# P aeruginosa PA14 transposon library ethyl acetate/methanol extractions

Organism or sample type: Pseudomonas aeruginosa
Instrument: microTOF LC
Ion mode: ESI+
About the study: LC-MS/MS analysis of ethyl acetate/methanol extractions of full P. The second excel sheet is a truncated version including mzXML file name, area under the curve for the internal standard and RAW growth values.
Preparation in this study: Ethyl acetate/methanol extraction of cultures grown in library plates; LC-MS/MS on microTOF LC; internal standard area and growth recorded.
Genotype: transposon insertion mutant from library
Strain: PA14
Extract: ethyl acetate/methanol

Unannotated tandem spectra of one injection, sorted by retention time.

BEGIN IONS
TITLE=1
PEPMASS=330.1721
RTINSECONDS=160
217.1322 100
298.1536 98
169.0968 85
270.1584 60
120.0813 53
141.1036 47
70.0594 37
183.1052 27
152.0876 24
151.0850 18
END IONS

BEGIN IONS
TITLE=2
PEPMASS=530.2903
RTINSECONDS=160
229.1539 100
155.0806 26
127.0858 17
383.2271 15
286.1747 14
230.1542 14
245.1271 10
217.1312 7
120.0781 7
284.1441 5
END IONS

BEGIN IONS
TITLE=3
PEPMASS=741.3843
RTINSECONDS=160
230.1112 100
365.2149 75
512.2916 74
741.3915 72
484.2969 54
513.2839 51
337.2220 45
155.0822 36
217.1288 36
120.0812 33
END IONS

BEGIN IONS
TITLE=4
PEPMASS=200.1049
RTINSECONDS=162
184.0753 100
200.1067 83
159.0665 31
185.0810 24
172.0753 13
158.0633 8
168.0797 8
186.0848 8
130.0669 7
167.0749 6
END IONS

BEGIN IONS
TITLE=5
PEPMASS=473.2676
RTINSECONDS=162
229.1548 100
217.1339 54
230.1540 19
70.0630 11
222.0210 10
263.1359 7
204.0096 6
426.6826 6
245.1290 6
379.4315 5
END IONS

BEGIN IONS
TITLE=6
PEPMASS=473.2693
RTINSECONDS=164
229.1548 100
217.1339 34
230.1614 11
245.1278 7
218.1376 7
183.1470 6
120.0770 5
70.0668 4
END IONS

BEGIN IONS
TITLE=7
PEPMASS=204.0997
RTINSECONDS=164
159.0696 100
172.0734 90
202.1219 29
162.0537 21
186.0931 21
158.0557 18
160.0722 14
173.0802 12
144.0479 10
130.0685 9
END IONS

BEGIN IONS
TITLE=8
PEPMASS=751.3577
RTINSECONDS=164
263.1418 100
489.2317 99
360.1892 89
261.1236 66
326.1729 63
136.0782 54
197.1239 50
461.2376 41
233.1271 30
169.1332 27
END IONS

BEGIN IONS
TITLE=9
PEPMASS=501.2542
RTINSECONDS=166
230.1145 100
337.2181 45
183.1470 35
155.0795 34
213.0860 34
233.1267 31
261.1231 22
217.1317 22
245.1279 18
301.1897 17
END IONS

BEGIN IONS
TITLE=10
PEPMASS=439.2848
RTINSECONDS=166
229.1539 100
326.2057 75
183.1454 47
230.1583 29
327.2248 23
211.1381 17
155.0806 16
86.0955 14
184.1502 13
216.0995 12
END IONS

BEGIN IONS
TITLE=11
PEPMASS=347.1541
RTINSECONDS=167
310.1502 100
136.0756 39
272.1369 32
319.1573 30
137.0774 22
271.1239 22
300.1393 22
239.1045 20
119.0509 20
250.1127 18
END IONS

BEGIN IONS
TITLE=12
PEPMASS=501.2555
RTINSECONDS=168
230.1148 100
155.0818 36
183.1455 34
213.0886 29
261.1221 24
337.2236 24
136.0744 20
229.0990 17
217.1363 17
245.1292 16
END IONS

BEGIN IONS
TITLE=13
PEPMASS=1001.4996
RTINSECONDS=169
337.2248 100
594.3207 73
230.1127 71
365.2185 63
155.0816 38
261.1241 36
252.1334 25
183.1501 24
399.1992 20
595.3254 19
END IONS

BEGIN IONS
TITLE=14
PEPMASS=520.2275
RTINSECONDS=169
475.7250 100
394.1986 51
391.6795 44
476.2273 41
392.1777 33
430.1783 24
359.6681 23
337.6521 23
422.7151 23
136.0793 22
END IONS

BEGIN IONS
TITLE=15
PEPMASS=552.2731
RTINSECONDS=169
439.1938 100
229.1563 97
440.1877 33
342.1408 32
211.1472 27
296.1347 24
195.0766 21
192.1057 19
324.2173 18
183.1456 17
END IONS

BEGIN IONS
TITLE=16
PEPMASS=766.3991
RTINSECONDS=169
229.1550 100
530.2984 14
594.3179 14
230.1482 14
155.0816 13
302.1470 12
337.2218 11
365.2179 11
252.1423 9
274.1524 7
END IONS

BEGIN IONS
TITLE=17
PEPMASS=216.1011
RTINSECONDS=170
198.0907 100
183.0689 36
184.0742 31
216.1028 28
199.0937 26
172.0770 16
182.0976 15
159.0674 13
170.0622 11
162.0559 9
END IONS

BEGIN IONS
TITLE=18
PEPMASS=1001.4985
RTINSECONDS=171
337.2231 100
365.2165 91
230.1135 61
594.3242 52
261.1252 39
595.3284 33
183.1463 31
252.1271 30
245.1148 27
1001.5045 25
END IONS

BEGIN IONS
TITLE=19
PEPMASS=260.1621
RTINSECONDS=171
260.1635 100
159.0710 30
175.0615 25
184.0723 16
172.0735 15
186.0872 10
200.1086 9
158.0555 8
160.0708 8
162.0519 8
END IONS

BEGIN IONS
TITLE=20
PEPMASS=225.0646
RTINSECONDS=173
179.0593 100
207.0560 39
180.0611 20
152.0475 14
225.0658 11
197.0670 6
170.0584 6
154.0584 5
208.0616 5
171.0524 5
END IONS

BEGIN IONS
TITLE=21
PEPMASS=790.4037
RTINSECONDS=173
383.2308 100
229.1544 57
261.1209 35
286.1762 32
270.1418 26
233.1290 21
155.0849 20
384.2326 18
136.0758 15
302.1529 14
END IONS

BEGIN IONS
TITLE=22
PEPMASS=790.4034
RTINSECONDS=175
383.2316 100
229.1544 73
384.2286 34
286.1756 24
790.4149 23
408.1899 20
261.1241 17
233.1264 16
245.1321 14
530.2972 14
END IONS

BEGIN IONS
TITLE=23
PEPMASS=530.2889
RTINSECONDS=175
229.1566 100
230.1616 29
155.0836 23
414.6811 19
217.1280 16
302.1531 16
211.1435 16
348.0976 15
400.2071 14
120.0800 13
END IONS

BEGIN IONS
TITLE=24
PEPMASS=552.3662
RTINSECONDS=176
229.1551 100
211.1444 60
183.1485 41
230.1543 19
70.0619 9
212.1450 8
342.2285 7
439.2822 6
169.1336 6
324.2209 5
END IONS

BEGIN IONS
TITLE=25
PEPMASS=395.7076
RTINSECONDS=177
136.0763 100
217.1359 93
245.1293 53
261.1273 42
229.1505 27
120.0818 25
70.0634 25
127.0872 23
218.1371 22
233.1306 21
END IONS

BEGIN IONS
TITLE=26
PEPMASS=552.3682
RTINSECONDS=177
229.1549 100
211.1436 59
183.1479 20
230.1560 10
324.2263 7
70.0610 6
184.1523 6
212.1513 5
END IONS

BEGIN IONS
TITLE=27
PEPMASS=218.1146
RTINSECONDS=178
159.0674 100
158.0567 49
216.1053 20
175.0617 18
130.0680 15
172.0808 15
176.0675 14
160.0594 13
162.0603 9
199.0945 9
END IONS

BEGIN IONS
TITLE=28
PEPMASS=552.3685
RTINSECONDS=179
229.1543 100
211.1447 56
183.1492 39
324.2288 13
212.1426 13
230.1575 7
70.0614 5
86.0935 5
342.2383 5
184.1522 4
END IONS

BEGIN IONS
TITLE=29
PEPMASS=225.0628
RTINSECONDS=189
179.0588 100
207.0538 30
225.0663 17
180.0589 10
152.0542 6
130.0414 5
171.0538 5
197.0683 5
153.0457 5
159.0683 4
END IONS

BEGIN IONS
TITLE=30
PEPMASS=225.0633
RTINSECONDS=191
179.0588 100
207.0555 60
225.0628 13
180.0626 11
153.0514 10
152.0477 8
197.0704 7
208.0591 7
198.0706 5
184.9731 5
END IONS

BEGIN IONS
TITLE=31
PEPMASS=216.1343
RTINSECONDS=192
216.1356 100
159.0675 91
184.0812 15
158.0622 12
160.0716 10
172.0725 7
120.0422 6
173.0774 6
146.0559 5
END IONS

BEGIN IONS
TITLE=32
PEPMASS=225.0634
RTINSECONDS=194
179.0603 100
207.0546 38
180.0626 32
171.0537 15
208.0598 15
225.0665 15
152.0516 10
153.0412 9
197.0716 8
181.0717 5
END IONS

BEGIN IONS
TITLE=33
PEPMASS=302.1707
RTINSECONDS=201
286.1782 100
159.0697 51
172.0794 23
213.0835 22
228.1275 20
186.0950 20
176.0785 19
284.1735 18
158.0635 16
162.0586 16
END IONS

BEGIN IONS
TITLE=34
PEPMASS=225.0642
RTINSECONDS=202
179.0601 100
207.0552 39
180.0614 22
225.0662 14
152.0483 9
208.0588 7
197.0702 6
153.0453 6
171.0548 5
END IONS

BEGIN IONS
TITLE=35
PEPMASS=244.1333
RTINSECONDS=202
159.0683 100
172.0748 73
162.0569 47
183.0677 40
184.0742 36
176.0681 35
158.0601 34
160.0736 32
198.0883 32
197.0819 31
END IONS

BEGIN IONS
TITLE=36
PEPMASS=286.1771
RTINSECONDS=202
286.1785 100
159.0638 53
176.0667 51
184.0811 36
198.0928 35
270.1880 33
158.0588 30
212.1045 24
175.0616 20
183.0709 20
END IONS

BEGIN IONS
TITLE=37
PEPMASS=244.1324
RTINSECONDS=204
172.0774 100
159.0677 86
198.0898 74
162.0551 73
212.1063 68
158.0592 54
175.0634 54
197.0838 47
176.0689 44
184.0700 41
END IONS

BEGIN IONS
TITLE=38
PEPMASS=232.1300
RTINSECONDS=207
232.1332 100
175.0624 64
147.0662 13
176.0671 11
186.0637 10
194.0100 9
158.0717 8
189.0700 8
214.1179 7
230.1317 7
END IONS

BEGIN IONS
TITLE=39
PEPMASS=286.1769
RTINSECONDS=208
286.1796 100
184.0751 73
159.0652 62
198.0918 55
270.1855 34
162.0559 31
174.0515 28
175.0618 28
186.0858 26
172.0731 25
END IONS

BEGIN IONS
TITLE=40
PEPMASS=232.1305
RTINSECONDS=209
175.0639 100
146.0571 59
230.1477 41
159.0654 40
147.0671 22
188.0721 16
172.0686 14
160.0654 13
200.0672 13
189.0700 13
END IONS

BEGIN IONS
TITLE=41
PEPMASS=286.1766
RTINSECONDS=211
286.1786 100
198.0918 63
159.0648 55
184.0756 39
270.1848 27
172.0733 21
175.0638 21
183.0683 20
186.0791 18
268.1644 14
END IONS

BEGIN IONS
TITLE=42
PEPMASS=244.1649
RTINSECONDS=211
159.0661 100
184.0745 43
172.0735 34
175.0616 16
242.1568 15
160.0735 13
185.0837 12
174.0630 10
146.0581 9
158.0612 8
END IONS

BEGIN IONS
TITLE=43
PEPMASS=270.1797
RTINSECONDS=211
270.1827 100
184.0736 37
185.0822 35
159.0636 19
145.0562 13
186.0901 10
267.2376 9
173.0845 9
166.0640 9
132.0133 8
END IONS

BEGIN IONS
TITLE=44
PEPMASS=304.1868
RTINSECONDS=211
286.1799 100
287.1877 31
174.0527 27
202.0936 24
176.0672 18
198.0895 18
159.0696 17
268.1724 17
304.1904 17
175.0621 14
END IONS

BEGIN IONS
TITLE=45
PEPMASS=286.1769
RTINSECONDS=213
286.1805 100
198.0907 58
159.0668 52
172.0742 51
162.0568 38
270.1852 34
184.0745 33
199.0928 22
185.0804 20
160.0762 18
END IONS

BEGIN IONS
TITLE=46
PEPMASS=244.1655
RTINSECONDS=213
244.1680 100
159.0681 37
172.0760 21
242.1548 10
185.0835 10
160.0668 9
158.0558 7
184.0741 5
173.0801 4
198.0914 4
END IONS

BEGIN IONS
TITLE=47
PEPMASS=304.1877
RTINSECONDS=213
286.1806 100
172.0741 30
287.1839 28
158.0609 19
184.0751 17
159.0685 17
202.0853 16
188.0720 16
302.1762 16
196.0751 15
END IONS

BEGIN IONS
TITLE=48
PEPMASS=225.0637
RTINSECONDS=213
179.0597 100
207.0540 24
225.0631 20
208.0664 11
169.0838 10
197.0760 10
116.9712 9
170.0585 8
152.0476 7
83.0493 7
END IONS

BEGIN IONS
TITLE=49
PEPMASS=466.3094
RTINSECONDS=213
337.2523 100
412.2824 90
413.2838 49
209.1314 40
227.1504 32
213.1629 26
319.2404 26
295.2449 21
145.1041 21
158.0827 20
END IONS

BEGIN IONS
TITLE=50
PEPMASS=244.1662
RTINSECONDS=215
159.0669 100
172.0737 23
184.0766 15
185.0873 11
175.0630 11
242.1524 10
158.0560 9
130.0664 7
176.0668 7
173.0793 6
END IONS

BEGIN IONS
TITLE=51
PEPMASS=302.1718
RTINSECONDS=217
286.1850 100
159.0657 75
188.0719 55
172.0727 55
186.0899 52
175.0602 50
300.1844 36
171.0687 32
176.0693 26
158.0591 25
END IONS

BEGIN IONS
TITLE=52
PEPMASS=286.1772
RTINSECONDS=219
286.1807 100
159.0656 93
184.0735 86
198.0918 50
172.0742 45
270.1826 35
175.0605 27
158.0570 18
162.0538 15
183.0678 15
END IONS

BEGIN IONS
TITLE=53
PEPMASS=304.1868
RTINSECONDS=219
286.1807 100
159.0686 42
184.0748 32
304.1878 23
188.0719 23
198.0908 21
172.0762 20
287.1823 19
302.1848 17
162.0592 15
END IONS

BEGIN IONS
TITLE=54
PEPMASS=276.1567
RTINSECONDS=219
175.0622 100
274.1841 45
191.0629 16
258.1533 13
145.0678 12
146.0619 10
180.0816 10
188.0679 10
159.0632 9
169.0257 9
END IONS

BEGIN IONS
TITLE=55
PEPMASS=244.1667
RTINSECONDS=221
244.1679 100
159.0674 46
172.0749 14
184.0756 8
185.0822 7
242.1515 6
160.0698 5
173.0835 4
186.0868 3
175.0589 2
END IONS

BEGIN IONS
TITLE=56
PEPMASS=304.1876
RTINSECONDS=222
286.1797 100
172.0732 27
159.0705 21
176.0733 13
304.1896 12
173.0854 12
284.1635 12
198.0844 9
202.0848 9
175.0562 8
END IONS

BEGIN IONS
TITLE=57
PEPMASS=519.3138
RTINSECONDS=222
260.1647 100
261.1713 20
258.1514 17
END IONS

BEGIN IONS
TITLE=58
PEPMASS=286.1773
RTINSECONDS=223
286.1798 100
270.1852 98
159.0679 83
198.0895 62
184.0770 52
162.0566 41
175.0594 39
158.0580 34
172.0751 23
185.0821 15
END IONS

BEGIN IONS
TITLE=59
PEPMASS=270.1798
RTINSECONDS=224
159.0671 100
184.0753 96
185.0794 43
172.0753 37
196.0759 24
236.1092 24
198.0932 21
176.0751 18
188.0743 16
183.0688 16
END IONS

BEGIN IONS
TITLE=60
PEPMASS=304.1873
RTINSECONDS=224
286.1778 100
287.1873 33
159.0684 29
302.1795 18
202.0823 17
184.0717 15
175.0659 13
304.1904 12
158.0608 11
174.0477 11
END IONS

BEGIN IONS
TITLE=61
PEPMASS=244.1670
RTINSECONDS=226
244.1697 100
159.0667 73
172.0755 17
184.0783 13
173.0827 7
242.1623 6
185.0872 6
160.0730 5
146.0558 5
199.1035 4
END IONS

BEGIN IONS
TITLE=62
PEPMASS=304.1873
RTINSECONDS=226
286.1778 100
159.0690 51
175.0645 38
158.0577 28
176.0685 27
198.0971 17
174.0543 15
189.0743 13
210.2183 12
302.1752 12
END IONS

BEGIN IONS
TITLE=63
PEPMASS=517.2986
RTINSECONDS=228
260.1654 100
258.1505 96
259.1534 26
198.0905 10
261.1722 10
256.1580 6
159.0692 5
244.1678 5
END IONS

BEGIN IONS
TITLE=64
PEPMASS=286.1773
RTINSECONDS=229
286.1798 100
159.0665 79
198.0898 52
184.0758 47
175.0620 26
172.0780 24
185.0786 20
158.0583 19
160.0745 19
183.0652 18
END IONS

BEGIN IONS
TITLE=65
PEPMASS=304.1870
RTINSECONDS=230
286.1789 100
287.1852 30
159.0681 29
175.0601 18
176.0691 17
302.1786 16
304.1902 16
188.0688 13
172.0760 10
162.0553 10
END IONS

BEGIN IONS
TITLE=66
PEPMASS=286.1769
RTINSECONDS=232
286.1781 100
159.0670 99
184.0754 66
198.0932 56
175.0615 31
162.0538 27
172.0757 26
270.1807 20
158.0620 19
183.0694 19
END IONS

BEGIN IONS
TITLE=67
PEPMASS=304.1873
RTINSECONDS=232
286.1807 100
159.0664 38
287.1819 28
198.0915 16
162.0519 15
184.0751 13
185.0772 10
175.0585 10
174.0512 10
216.1138 9
END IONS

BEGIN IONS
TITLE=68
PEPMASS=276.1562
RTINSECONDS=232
175.0629 100
274.1761 44
202.0802 27
159.0666 19
162.0534 17
188.0670 15
146.0623 14
147.0680 12
248.1671 9
258.1492 8
END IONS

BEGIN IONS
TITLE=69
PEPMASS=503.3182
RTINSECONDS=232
244.1684 100
260.1659 44
245.1717 22
261.1696 11
END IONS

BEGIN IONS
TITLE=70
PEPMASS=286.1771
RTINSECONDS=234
286.1797 100
159.0668 51
198.0894 37
172.0726 33
184.0766 23
175.0652 19
162.0544 17
158.0603 15
186.0841 11
160.0711 11
END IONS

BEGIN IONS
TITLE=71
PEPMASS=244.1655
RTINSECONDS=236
244.1674 100
159.0676 60
172.0749 16
160.0699 13
186.0520 12
147.0664 10
130.0647 9
213.0832 9
144.0442 9
221.0370 8
END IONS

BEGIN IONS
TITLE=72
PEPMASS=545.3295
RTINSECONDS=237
260.1627 100
286.1789 77
288.1940 56
289.2002 24
261.1703 22
287.1802 20
159.0710 15
284.6847 12
174.0540 11
387.1952 11
END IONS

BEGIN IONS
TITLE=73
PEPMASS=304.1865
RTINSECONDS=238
286.1805 100
175.0625 81
186.0526 37
176.0681 35
302.1715 33
284.1633 28
159.0681 19
188.0749 16
287.1766 13
201.0726 11
END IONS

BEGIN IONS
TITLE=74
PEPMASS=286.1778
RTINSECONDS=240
286.1799 100
184.0755 51
198.0913 47
159.0672 47
172.0759 19
183.0672 18
162.0540 18
175.0633 16
226.1189 13
185.0818 12
END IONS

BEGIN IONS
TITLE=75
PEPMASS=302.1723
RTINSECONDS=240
286.1830 100
175.0612 57
159.0680 39
302.1690 37
188.0742 26
186.0530 20
176.0734 17
300.1944 16
158.0608 16
284.1641 16
END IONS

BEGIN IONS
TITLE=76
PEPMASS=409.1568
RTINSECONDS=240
409.1617 100
397.4574 8
309.1960 8
171.1422 7
193.0079 7
273.0938 7
345.1662 7
214.0990 6
178.0432 5
END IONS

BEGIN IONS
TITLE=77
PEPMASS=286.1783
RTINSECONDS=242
286.1813 100
198.0911 45
184.0746 38
159.0667 34
172.0745 18
162.0531 13
158.0602 10
186.0621 10
175.0629 9
183.0674 9
END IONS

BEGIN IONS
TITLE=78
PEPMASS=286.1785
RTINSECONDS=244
286.1815 100
198.0913 46
184.0750 43
159.0667 42
172.0754 16
158.0588 15
183.0683 14
162.0550 13
175.0623 12
199.0965 11
END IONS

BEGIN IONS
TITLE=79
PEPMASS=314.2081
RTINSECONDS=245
296.2011 100
159.0693 47
196.0751 41
297.2048 31
184.0775 30
160.0716 28
198.0949 21
188.0721 20
116.0493 18
212.1078 18
END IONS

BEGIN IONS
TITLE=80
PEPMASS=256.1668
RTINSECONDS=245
186.0549 100
175.0642 44
188.0721 36
184.0709 35
256.1679 25
159.0692 19
168.0799 18
146.0593 15
200.0653 14
172.0783 13
END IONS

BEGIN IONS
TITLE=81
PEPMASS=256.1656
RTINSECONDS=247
159.0680 100
186.0563 97
175.0646 53
172.0773 49
188.0689 20
184.0788 18
256.1686 15
173.0824 13
185.0826 12
214.0898 11
END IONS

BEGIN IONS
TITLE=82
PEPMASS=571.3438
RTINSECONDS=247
286.1833 100
288.1951 24
287.1839 19
174.0515 13
260.1647 10
312.1960 8
300.2099 7
289.1987 7
396.2132 6
310.2394 6
END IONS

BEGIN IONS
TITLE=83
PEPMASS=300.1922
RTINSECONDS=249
159.0678 100
300.1902 53
298.2141 37
158.0589 34
172.0744 28
202.0825 24
184.0721 23
298.1003 18
198.0911 18
189.0785 17
END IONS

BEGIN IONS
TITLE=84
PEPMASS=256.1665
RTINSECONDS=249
175.0615 100
186.0553 69
256.1684 69
184.0740 66
159.0674 45
185.0816 35
172.0728 26
146.0604 25
173.0837 19
188.0782 11
END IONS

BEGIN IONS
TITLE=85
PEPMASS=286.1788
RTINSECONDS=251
286.1816 100
198.0911 41
159.0676 40
184.0761 32
172.0753 17
162.0547 12
183.0674 10
175.0610 10
158.0602 9
185.0803 9
END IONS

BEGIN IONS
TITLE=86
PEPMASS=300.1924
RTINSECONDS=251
300.1943 100
298.2129 86
159.0689 68
173.0781 51
158.0607 47
160.0731 43
184.0762 43
172.0762 37
162.0553 29
176.0714 29
END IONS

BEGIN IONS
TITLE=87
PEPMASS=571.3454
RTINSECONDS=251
286.1806 100
287.1820 21
288.1973 18
284.2014 8
399.9775 6
162.0530 5
460.0283 5
298.2215 4
443.4065 4
END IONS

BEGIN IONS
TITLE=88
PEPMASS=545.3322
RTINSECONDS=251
286.1795 100
288.1974 41
287.1848 18
270.1873 16
289.1974 13
260.1632 11
272.1962 9
258.1874 7
284.2029 7
273.2034 6
END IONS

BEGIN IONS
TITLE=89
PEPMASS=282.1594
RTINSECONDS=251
172.0734 100
159.0708 99
184.0744 88
196.0745 60
198.0925 59
158.0570 56
160.0760 40
174.0514 36
188.0650 35
197.0793 34
END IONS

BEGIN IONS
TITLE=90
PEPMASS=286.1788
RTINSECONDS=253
286.1816 100
159.0677 68
198.0911 47
184.0752 39
162.0547 18
172.0762 18
158.0598 16
185.0815 13
175.0628 12
183.0679 12
END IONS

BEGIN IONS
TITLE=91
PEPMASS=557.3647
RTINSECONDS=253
286.1792 100
270.1859 62
272.2002 42
288.1952 17
271.1927 13
284.2017 13
274.1765 12
300.1919 8
287.1775 6
184.0724 6
END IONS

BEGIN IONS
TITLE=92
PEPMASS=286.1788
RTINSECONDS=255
286.1810 100
159.0676 93
198.0918 55
184.0755 43
172.0762 29
162.0536 28
186.0856 22
158.0583 22
183.0681 20
175.0628 19
END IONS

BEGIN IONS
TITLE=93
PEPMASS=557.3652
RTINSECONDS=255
270.1855 100
272.2013 69
286.1833 50
288.1932 35
271.1879 18
284.2018 10
273.2036 7
287.1885 7
300.1884 5
284.6848 5
END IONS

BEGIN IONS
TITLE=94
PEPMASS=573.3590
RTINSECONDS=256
286.1806 100
288.1969 41
287.1821 25
289.1957 15
300.1968 10
284.2021 8
273.1997 7
285.2181 6
272.2044 5
301.1950 5
END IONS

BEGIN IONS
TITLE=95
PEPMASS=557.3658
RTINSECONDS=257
270.1857 100
286.1778 51
272.2008 45
288.1950 36
287.1827 21
271.1902 14
289.1969 9
273.2019 8
159.0682 6
284.1985 5
END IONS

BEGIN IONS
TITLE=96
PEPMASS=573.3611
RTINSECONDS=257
286.1790 100
288.1956 68
287.1831 18
289.1985 9
284.2026 6
272.2024 5
END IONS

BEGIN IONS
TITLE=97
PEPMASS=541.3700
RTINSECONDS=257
270.1826 100
272.1997 71
286.1797 26
271.1875 17
185.0854 10
273.2036 9
187.0417 8
288.1994 6
395.2234 5
425.4843 5
END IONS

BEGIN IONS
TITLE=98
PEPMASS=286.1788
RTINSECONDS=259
159.0686 100
286.1803 76
198.0913 47
184.0758 37
162.0539 31
172.0756 28
186.0886 27
175.0626 15
158.0593 14
183.0668 12
END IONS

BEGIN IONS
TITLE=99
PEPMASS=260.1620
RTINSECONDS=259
260.1654 100
175.0619 58
186.0546 32
258.1477 28
188.0717 16
147.0667 12
146.0613 11
176.0688 9
174.0561 5
187.0578 5
END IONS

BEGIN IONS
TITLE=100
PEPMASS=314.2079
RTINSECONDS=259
314.2094 100
172.0718 85
159.0651 50
184.0767 36
175.0553 32
198.0856 26
298.2199 24
312.2004 24
160.0717 21
296.1995 19
END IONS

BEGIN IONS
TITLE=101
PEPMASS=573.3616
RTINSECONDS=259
286.1803 100
288.1960 86
287.1843 22
289.1999 20
284.2060 5
272.1996 5
END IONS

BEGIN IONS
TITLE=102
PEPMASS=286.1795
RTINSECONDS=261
286.1815 100
159.0679 44
198.0919 43
184.0762 37
183.0681 15
162.0546 13
172.0764 12
199.0954 12
158.0595 11
185.0814 10
END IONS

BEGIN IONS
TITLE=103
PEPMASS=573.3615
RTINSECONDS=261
286.1804 100
288.1980 18
287.1831 15
END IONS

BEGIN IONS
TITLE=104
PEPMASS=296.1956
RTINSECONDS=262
159.0678 100
172.0750 61
160.0679 38
173.0812 24
186.0896 22
128.9913 10
181.0152 10
107.0436 10
211.0970 10
198.0766 9
END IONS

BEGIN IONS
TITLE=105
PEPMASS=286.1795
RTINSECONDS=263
286.1826 100
159.0679 51
198.0918 46
184.0757 37
172.0754 18
162.0549 16
183.0679 14
175.0622 12
158.0601 11
185.0817 11
END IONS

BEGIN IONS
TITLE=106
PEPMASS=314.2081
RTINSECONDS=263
314.2114 100
159.0664 69
172.0760 45
184.0739 33
162.0548 33
175.0612 22
198.0899 20
185.0802 18
158.0593 17
296.2024 15
END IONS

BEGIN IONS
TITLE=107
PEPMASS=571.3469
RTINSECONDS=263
286.1818 100
288.1958 24
287.1825 16
300.1972 5
270.1873 5
END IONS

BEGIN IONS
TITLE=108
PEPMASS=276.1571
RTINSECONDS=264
274.1814 100
175.0624 81
188.0722 25
176.0668 18
273.2043 11
147.0673 8
159.0671 6
146.0625 6
189.0818 5
202.0816 5
END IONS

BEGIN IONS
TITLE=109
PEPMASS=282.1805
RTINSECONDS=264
159.0653 100
198.0920 50
172.0778 46
184.0767 39
212.1030 22
185.0796 22
160.0736 18
173.0841 18
175.0621 17
158.0595 13
END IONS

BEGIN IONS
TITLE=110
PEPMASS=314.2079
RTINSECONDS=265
159.0663 100
184.0749 54
172.0759 49
162.0552 38
158.0594 32
175.0629 27
198.0899 27
188.0675 21
202.0863 18
160.0720 16
END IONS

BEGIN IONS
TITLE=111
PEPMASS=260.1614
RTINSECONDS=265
260.1640 100
175.0622 55
146.0586 11
258.1526 10
176.0698 9
186.0572 8
188.0772 7
147.0696 5
159.0717 5
187.0597 5
END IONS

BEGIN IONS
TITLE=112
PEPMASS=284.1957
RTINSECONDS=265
159.0684 100
198.0917 97
184.0749 80
175.0624 48
172.0763 34
188.0704 30
186.0595 23
146.0614 23
185.0834 21
160.0734 19
END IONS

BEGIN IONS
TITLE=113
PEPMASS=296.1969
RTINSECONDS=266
159.0668 100
172.0762 95
158.0571 20
173.0858 19
160.0726 17
184.0790 16
198.0919 15
200.1052 14
186.0877 13
174.0853 9
END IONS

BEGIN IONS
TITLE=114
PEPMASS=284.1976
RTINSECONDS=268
284.2012 100
159.0672 69
198.0908 20
160.0733 19
184.0759 17
172.0736 17
186.0634 10
175.0613 9
188.0690 8
173.0777 7
END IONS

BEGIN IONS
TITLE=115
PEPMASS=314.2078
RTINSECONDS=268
314.2118 100
172.0761 54
159.0678 45
184.0753 44
175.0618 23
158.0570 18
160.0749 17
296.1995 13
198.0916 12
212.1075 12
END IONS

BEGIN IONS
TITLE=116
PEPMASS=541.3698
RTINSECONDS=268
272.2015 100
270.1863 85
273.2057 15
271.1898 12
END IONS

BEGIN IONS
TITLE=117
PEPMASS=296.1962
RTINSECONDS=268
159.0669 100
172.0766 72
173.0811 25
296.1967 25
198.0911 11
184.0726 11
212.1019 8
186.0866 8
200.1031 7
160.0738 7
END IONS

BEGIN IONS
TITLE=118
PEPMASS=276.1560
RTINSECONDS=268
274.1891 100
175.0624 56
273.2057 51
160.0701 17
188.0689 17
147.0678 12
173.0766 11
161.0727 9
159.0698 8
174.0801 8
END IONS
